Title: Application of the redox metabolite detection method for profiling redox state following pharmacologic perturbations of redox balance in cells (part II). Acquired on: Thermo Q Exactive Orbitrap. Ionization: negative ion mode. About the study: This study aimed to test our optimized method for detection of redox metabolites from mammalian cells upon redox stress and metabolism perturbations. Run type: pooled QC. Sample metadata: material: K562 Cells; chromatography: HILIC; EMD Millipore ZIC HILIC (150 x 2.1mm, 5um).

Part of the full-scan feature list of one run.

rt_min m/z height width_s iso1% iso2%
19.61 348.875 3.3e4 12 - -
19.61 280.882 3.1e4 10 - -
19.61 450.817 3.0e4 9 - -
19.63 322.896 6.4e4 11 - -
19.63 472.809 4.3e4 9 - -
19.64 282.903 1.3e5 11 - -
19.64 432.816 7.8e4 8 - -
19.64 240.890 4.3e4 7 - -
19.64 344.853 4.3e4 7 - -
19.64 178.934 3.6e4 18 - -
19.64 470.814 3.3e4 10 - -
19.64 510.806 3.2e4 13 - -
19.64 526.780 2.8e4 9 - -
19.64 297.153 2.8e4 49 - -
19.64 426.799 2.7e4 10 - -
19.64 316.892 2.6e4 10 - -
19.66 366.845 1.3e5 9 - -
19.66 404.842 5.5e4 10 - -
19.66 364.850 5.2e4 15 - -
19.68 326.852 2.0e5 12 - -
19.68 382.819 1.6e5 11 - -
19.68 448.790 9.4e4 10 - -
19.68 238.889 5.9e4 11 - -
19.68 486.788 4.8e4 9 - -
19.68 570.729 4.1e4 7 - -
19.68 488.783 3.8e4 10 - -
19.68 206.912 3.8e4 18 - -
19.68 174.918 2.9e4 15 - -
19.72 216.931 9.2e4 18 - -
19.72 200.942 5.6e4 42 - -
19.72 338.870 4.1e4 12 - -
19.72 586.703 4.0e4 12 - -
19.72 248.973 3.5e4 10 - -
19.72 93.001 3.1e4 35 - -
19.72 328.850 3.0e4 11 - -
19.72 109.041 2.9e4 42 - -
19.74 262.878 4.5e4 18 - -
19.74 360.826 3.2e4 15 - -
19.74 384.817 3.1e4 12 - -
19.75 464.764 1.1e5 13 - -
19.75 400.791 6.1e4 25 - -
19.75 504.757 5.9e4 10 - -
19.75 256.864 4.2e4 9 - -
19.75 312.830 2.9e4 32 - -
19.75 466.762 2.8e4 10 - -
19.77 520.731 6.4e4 28 - -
19.77 344.824 5.9e4 23 - -
19.79 182.931 1.5e5 39 - -
19.79 380.823 8.3e4 29 - -
19.79 156.952 6.2e4 22 - -
19.82 398.793 1.8e5 28 - -
19.82 480.738 1.6e5 24 - -
19.82 596.670 6.8e4 15 - -
19.82 200.904 5.3e4 24 - -
19.82 502.761 4.2e4 33 - -
19.82 354.844 4.0e4 29 - -
19.82 458.745 3.0e4 5 - -
19.82 266.893 3.0e4 7 - -
19.82 93.018 2.8e4 42 - -
19.82 134.926 2.7e4 35 - -
19.84 222.886 1.3e5 33 - -
19.84 278.852 1.0e5 28 - -
19.84 538.702 4.1e4 18 - -
19.86 80.965 1.6e5 122 - -
19.86 618.653 8.4e4 16 - -
19.86 536.704 7.8e4 22 - -
19.86 498.710 7.5e4 19 - -
19.86 436.790 7.0e4 26 - -
19.86 207.139 4.7e4 44 - -
19.86 172.926 3.4e4 24 - -
19.86 116.964 3.4e4 20 - -
19.86 112.052 2.7e4 28 - -
19.86 392.775 2.6e4 25 - -
19.86 236.105 2.6e4 15 - -
19.88 496.712 1.9e5 17 - -
19.88 430.740 1.4e5 15 - -
19.88 314.851 1.4e5 25 - -
19.88 360.798 1.1e5 24 - -
19.88 552.678 7.6e4 14 - -
19.88 518.735 5.1e4 24 - -
19.88 620.651 4.3e4 13 - -
19.88 580.697 4.2e4 18 - -
19.88 598.667 3.7e4 15 - -
19.88 458.757 3.2e4 17 - -
19.88 316.849 3.1e4 17 - -
19.90 294.826 1.2e5 20 - -
19.90 512.686 1.1e5 14 - -
19.90 436.774 7.1e4 16 - -
19.90 216.916 6.9e4 24 - -
19.90 254.863 6.5e4 32 - -
19.90 338.816 6.2e4 15 - -
19.90 514.684 6.1e4 10 - -
19.90 272.838 6.1e4 17 - -
19.90 432.739 5.9e4 14 - -
19.90 602.677 5.6e4 13 - -
19.90 452.764 5.4e4 15 - -
19.90 474.731 5.3e4 15 - -
19.90 190.892 4.5e4 22 - -
19.90 118.964 4.2e4 24 - -
19.90 420.801 4.1e4 14 - -
19.90 734.581 3.6e4 9 - -
19.90 260.906 3.5e4 11 - -
19.90 718.608 3.3e4 17 - -
19.90 438.773 3.1e4 10 - -
19.90 294.852 3.0e4 6 - -
19.90 143.035 2.8e4 20 - -
19.90 674.621 2.7e4 5 - -
19.93 95.986 1.7e5 24 - -
19.93 139.976 1.5e5 24 - -
19.93 74.968 1.1e5 24 - -
19.93 172.917 1.1e5 39 - -
19.93 221.155 1.0e5 32 - -
19.93 224.166 7.1e4 35 - -
19.93 156.914 6.3e4 24 - -
19.93 292.192 5.7e4 37 27 -
19.93 253.145 5.0e4 34 - -
19.93 235.134 4.7e4 37 - -
19.93 117.963 4.6e4 26 - -
19.93 298.862 4.0e4 10 - -
19.93 636.625 3.5e4 14 - -
19.93 145.014 3.1e4 11 - -
19.93 150.002 2.8e4 37 - -
19.93 134.047 2.7e4 35 - -
19.95 554.677 3.2e4 14 - -
19.97 232.905 8.5e4 27 - -
19.97 320.844 7.8e4 27 - -
19.97 634.626 7.1e4 13 - -
19.97 482.736 7.1e4 22 - -
19.97 340.831 4.9e4 24 - -
19.97 612.645 4.3e4 13 - -
19.97 534.709 3.6e4 9 - -
19.97 756.568 3.1e4 13 - -
20.01 396.797 7.5e4 23 - -
20.01 156.952 6.4e4 20 - -
20.01 150.960 6.3e4 42 - -
20.01 156.940 3.8e4 33 - -
20.01 157.051 2.9e4 22 - -
20.04 194.949 4.1e4 31 - -
20.08 420.816 5.4e4 19 - -
20.08 336.809 3.4e4 25 - -
20.08 132.868 3.3e4 39 - -
20.12 376.801 4.1e4 28 - -
20.14 320.835 3.4e4 15 - -
20.14 448.790 2.8e4 22 - -
20.15 298.877 1.2e5 38 - -
20.15 238.889 5.4e4 31 - -
20.15 364.849 4.5e4 19 - -
20.15 250.919 3.7e4 22 - -
20.15 360.827 3.3e4 14 - -
20.15 504.757 3.0e4 14 - -
20.15 296.857 3.0e4 12 - -
20.15 332.866 2.9e4 21 - -
20.19 404.842 3.7e4 14 - -
20.19 174.918 3.3e4 24 - -
20.19 192.916 3.1e4 26 - -
20.19 206.912 2.9e4 26 - -
20.23 210.926 6.6e4 24 - -
20.23 366.845 5.3e4 13 - -
20.23 322.896 4.0e4 23 - -
20.23 338.870 3.3e4 14 - -
20.26 344.853 2.6e4 19 - -
20.30 244.906 1.3e5 23 - -
20.30 282.903 8.8e4 21 - -
20.30 310.878 6.0e4 26 - -
20.30 240.890 3.5e4 18 - -
20.30 250.931 3.2e4 19 - -
20.30 278.882 2.8e4 8 - -
20.34 388.868 2.9e4 15 - -
20.37 350.871 3.4e4 24 - -
20.44 223.134 2.7e4 9 - -
20.52 111.020 2.7e4 33 - -
20.55 80.965 1.4e5 18 - -
20.59 199.098 3.0e4 18 - -
20.59 127.040 2.6e4 35 - -
20.63 122.968 1.9e5 33 - -
